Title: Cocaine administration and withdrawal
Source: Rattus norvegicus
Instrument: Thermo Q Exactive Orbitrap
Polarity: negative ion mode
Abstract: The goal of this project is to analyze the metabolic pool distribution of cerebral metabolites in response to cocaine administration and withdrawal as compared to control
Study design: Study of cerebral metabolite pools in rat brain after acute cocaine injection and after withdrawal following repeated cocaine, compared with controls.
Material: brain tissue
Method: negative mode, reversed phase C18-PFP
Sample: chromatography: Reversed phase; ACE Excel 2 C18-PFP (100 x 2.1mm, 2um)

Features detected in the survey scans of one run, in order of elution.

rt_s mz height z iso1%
366 963.4 7.2e3 - -
366 701.7 6.5e3 - -
366 804.9 6.2e3 - -
366 501.4 6.2e3 - -
367 267.3 3.9e4 - -
367 629.4 2.2e4 - -
367 352.5 2.0e4 - -
367 340.8 1.7e4 - -
367 326.9 1.6e4 - -
367 656.7 1.6e4 - -
367 994.0 1.3e4 - -
367 943.2 1.3e4 - -
367 919.4 1.2e4 - -
367 389.1 1.2e4 - -
367 892.2 9.1e3 - -
367 250.4 8.3e3 - -
367 819.2 8.1e3 - -
367 894.4 7.7e3 - -
367 651.7 6.9e3 - -
367 976.2 5.7e3 - -
367 883.3 2.9e4 - -
367 846.4 2.7e4 - -
367 896.7 1.9e4 - -
367 958.8 1.8e4 - -
367 793.3 1.8e4 - -
367 957.4 1.4e4 - -
367 982.1 1.4e4 - -
367 852.6 1.3e4 - -
367 899.1 1.1e4 - -
367 895.5 1.1e4 - -
367 708.4 1.0e4 - -
367 998.2 9.8e3 - -
367 318.6 7.3e3 - -
367 948.6 7.3e3 - -
367 239.2 6.7e3 - -
367 827.5 6.4e3 - -
367 578.7 5.9e3 - -
368 675.7 1.8e4 - -
368 883.9 1.5e4 - -
368 692.6 1.4e4 - -
368 297.3 1.2e4 - -
368 429.3 9.6e3 - -
368 691.3 8.8e3 - -
368 360.5 6.1e3 - -
368 746.6 5.5e3 - -
368 945.2 2.1e4 - -
368 944.4 2.1e4 - -
368 942.0 1.9e4 - -
368 780.6 1.6e4 - -
368 278.3 1.5e4 - -
368 879.4 1.4e4 - -
368 968.0 1.2e4 - -
368 498.9 1.2e4 - -
368 775.6 1.1e4 - -
368 918.1 1.1e4 - -
368 596.4 1.0e4 - -
368 607.0 9.6e3 - -
368 799.2 9.4e3 - -
368 353.0 9.3e3 - -
368 984.8 9.3e3 - -
368 960.5 8.7e3 - -
368 754.6 7.8e3 - -
368 881.3 7.5e3 - -
368 482.5 6.4e3 - -
368 633.9 3.4e4 - -
368 946.9 3.0e4 - -
368 850.3 1.2e4 - -
368 644.8 1.1e4 - -
368 911.3 1.0e4 - -
368 958.0 9.8e3 - -
368 991.4 9.6e3 - -
368 999.7 9.5e3 - -
368 895.2 9.2e3 - -
368 906.2 8.8e3 - -
368 705.0 8.5e3 - -
368 323.4 7.5e3 - -
368 869.6 7.3e3 - -
368 825.2 6.7e3 - -
369 301.3 2.9e4 - -
369 670.9 1.1e4 - -
369 997.3 8.3e3 - -
369 373.5 5.8e3 - -
369 802.5 5.6e3 - -
369 647.6 2.6e4 - -
369 884.2 2.2e4 - -
369 654.6 2.0e4 - -
369 931.3 1.7e4 1 44
369 657.1 1.6e4 - -
369 626.4 1.3e4 - -
369 781.6 1.3e4 - -
369 965.9 1.3e4 - -
369 698.7 9.7e3 - -
369 908.5 9.1e3 - -
369 920.3 8.7e3 - -
369 804.1 8.6e3 - -
369 814.6 8.1e3 - -
369 996.6 7.5e3 - -
370 562.6 3.9e4 1 28
370 714.6 2.2e4 - -
370 643.1 2.0e4 - -
370 948.0 1.7e4 - -
370 656.0 1.4e4 - -
370 826.6 1.4e4 - -
370 809.9 1.3e4 - -
370 465.4 1.3e4 - -
370 699.4 1.2e4 - -
370 798.2 1.1e4 - -
370 805.4 1.1e4 - -
370 606.7 8.9e3 - -
370 618.8 8.0e3 - -
370 683.8 7.8e3 - -
370 709.9 7.5e3 - -
370 812.5 7.4e3 - -
370 722.7 5.6e3 - -
370 989.1 2.4e4 - -
370 636.0 2.3e4 - -
370 903.4 1.7e4 - -
370 954.4 1.6e4 - -
370 988.2 1.5e4 - -
370 994.8 1.2e4 - -
370 371.1 1.1e4 - -
370 667.6 1.1e4 1 52
370 745.5 9.4e3 - -
370 756.3 8.9e3 - -
370 919.7 8.3e3 - -
370 523.5 7.5e3 - -
370 421.4 7.4e3 - -
370 999.2 7.2e3 - -
370 783.9 6.9e3 - -
370 784.5 6.7e3 - -
370 617.6 6.6e3 - -
370 343.5 6.4e3 - -
370 614.8 6.2e3 - -
370 721.6 5.8e3 - -
371 422.5 3.7e4 - -
371 886.7 3.6e4 - -
371 715.7 1.8e4 - -
371 615.6 1.3e4 1 59
371 942.4 1.2e4 - -
371 979.3 1.1e4 - -
371 793.7 9.8e3 - -
371 522.8 8.3e3 - -
371 697.2 7.6e3 - -
371 669.7 7.6e3 - -
371 977.3 7.1e3 - -
371 611.3 5.9e3 - -
371 378.8 3.6e4 - -
371 883.0 3.2e4 - -
371 930.2 2.3e4 1 47
371 423.2 2.3e4 - -
371 324.4 1.7e4 - -
371 905.3 1.6e4 - -
371 980.2 1.5e4 1 93
371 287.4 1.3e4 - -
371 956.5 1.1e4 - -
371 853.7 1.1e4 - -
371 970.1 1.1e4 - -
371 685.9 1.0e4 - -
371 583.6 7.4e3 - -
371 894.0 7.1e3 - -
371 816.3 7.1e3 - -
371 621.0 6.8e3 - -
371 381.4 5.6e3 - -
372 915.4 2.5e4 1 79
372 417.3 2.0e4 - -
372 800.0 1.9e4 1 59
372 945.7 1.5e4 1 64
372 369.4 1.4e4 1 32
372 898.1 1.4e4 - -
372 394.2 1.0e4 - -
372 751.5 8.0e3 - -
372 553.6 7.5e3 - -
372 382.3 7.4e3 - -
372 340.4 6.6e3 - -
372 219.2 6.0e3 - -
372 985.5 5.9e3 - -
372 728.6 2.5e4 - -
372 885.6 2.0e4 - -
372 872.8 1.8e4 - -
372 800.2 1.8e4 1 62
372 928.3 1.5e4 - -
372 657.9 1.3e4 - -
372 811.7 1.2e4 - -
372 778.5 1.1e4 - -
372 918.2 1.1e4 - -
372 710.5 1.1e4 - -
372 959.4 1.0e4 1 79
372 986.7 9.8e3 - -
372 711.6 8.9e3 - -
372 708.9 7.9e3 - -
372 989.6 7.0e3 - -
372 777.4 5.9e3 - -
372 901.9 2.7e4 - -
372 914.5 2.1e4 - -
372 719.6 1.6e4 1 65
372 399.3 1.2e4 - -
372 965.2 9.7e3 - -
372 947.5 9.5e3 - -
372 679.7 8.8e3 - -
372 696.6 8.8e3 - -
372 691.8 7.4e3 - -
372 785.7 7.4e3 - -
372 772.8 6.8e3 - -
372 991.9 6.6e3 - -
372 352.3 5.8e3 - -
372 319.4 5.5e3 - -
373 717.6 4.1e4 - -
373 969.5 2.0e4 - -
373 441.4 1.8e4 - -
373 843.3 1.7e4 - -
373 937.7 1.1e4 - -
373 442.4 9.3e3 - -
373 595.8 6.9e3 - -
373 694.6 6.7e3 - -
373 998.2 6.3e3 - -
373 971.6 1.7e4 1 89
373 980.7 1.7e4 - -
373 966.2 1.7e4 - -
373 949.9 1.4e4 - -
373 655.5 1.4e4 - -
373 792.6 1.4e4 - -
373 425.4 1.3e4 - -
373 978.8 1.2e4 - -
373 855.0 1.2e4 - -
373 752.4 1.2e4 - -
373 865.9 1.1e4 - -
373 809.1 1.1e4 - -
373 989.8 1.0e4 - -
373 847.7 1.0e4 1 66
373 661.6 9.9e3 - -
373 626.6 9.4e3 - -
373 806.5 8.7e3 - -
373 818.4 8.0e3 - -
373 322.4 6.8e3 - -
373 920.9 5.7e3 - -
373 870.4 5.6e3 - -
374 536.6 3.3e4 1 41
374 900.2 1.6e4 - -
374 842.3 1.6e4 - -
374 884.7 1.5e4 - -
374 992.8 1.2e4 - -
374 926.3 1.1e4 - -
374 652.8 9.0e3 - -
374 679.3 7.7e3 - -
374 935.5 7.1e3 - -
374 754.6 6.9e3 - -
374 607.6 6.4e3 - -
374 829.1 5.9e3 - -
374 918.5 5.7e3 - -
374 939.1 3.8e4 1 44
374 950.5 1.9e4 - -
374 810.3 1.8e4 - -
374 929.6 1.4e4 - -
374 993.6 1.4e4 - -
374 844.0 1.3e4 - -
374 793.2 1.1e4 - -
374 970.1 8.4e3 - -
374 953.0 7.4e3 - -
374 804.8 6.2e3 - -
375 355.0 4.3e4 1 29
375 398.3 2.6e4 - -
375 856.0 2.1e4 - -
375 372.8 1.8e4 - -
375 958.1 1.6e4 1 66
375 961.7 1.5e4 1 63
375 954.9 1.1e4 1 95
375 657.0 1.1e4 - -
375 771.6 8.8e3 - -
375 867.0 8.6e3 - -
375 922.9 8.3e3 - -
375 960.6 8.1e3 - -
375 919.3 7.7e3 - -
375 374.2 6.9e3 - -
375 738.5 6.4e3 - -
375 964.1 1.3e4 - -
375 328.8 1.2e4 - -
375 931.8 1.2e4 - -
375 989.1 1.2e4 - -
375 776.8 1.1e4 - -
375 982.0 1.1e4 1 95
375 354.3 1.0e4 - -
375 974.5 9.0e3 - -
375 949.1 8.9e3 - -
375 671.2 8.6e3 - -
375 392.7 7.7e3 - -
375 697.8 7.6e3 - -
375 739.6 6.7e3 - -
375 680.6 6.3e3 - -
376 185.0 1.8e4 - -
376 144.9 1.7e4 - -
376 779.2 8.2e3 - -
376 959.7 8.0e3 - -
376 996.7 7.2e3 - -
376 735.1 5.8e3 - -
376 356.7 3.0e4 - -
376 334.7 2.9e4 1 9
376 484.7 2.8e4 - -
376 272.8 2.0e4 - -
376 824.8 1.8e4 - -
376 506.8 1.7e4 - -
376 612.9 1.7e4 1 16
376 590.6 1.2e4 1 25
376 167.0 1.2e4 - -
376 189.0 1.1e4 - -
376 348.6 9.7e3 - -
376 417.9 8.3e3 - -
376 264.7 8.3e3 - -
376 685.9 6.6e3 - -
377 440.6 2.5e4 - -
377 250.8 2.0e4 - -
377 454.6 8.7e3 - -
377 389.7 7.3e3 - -
377 367.8 6.2e3 1 33
377 101.0 1.6e4 - -
377 520.7 6.1e3 - -
378 228.9 1.5e4 - -
378 436.9 8.1e3 - -
378 334.0 5.8e3 - -
378 206.8 7.1e3 1 17
382 350.7 6.4e3 - -
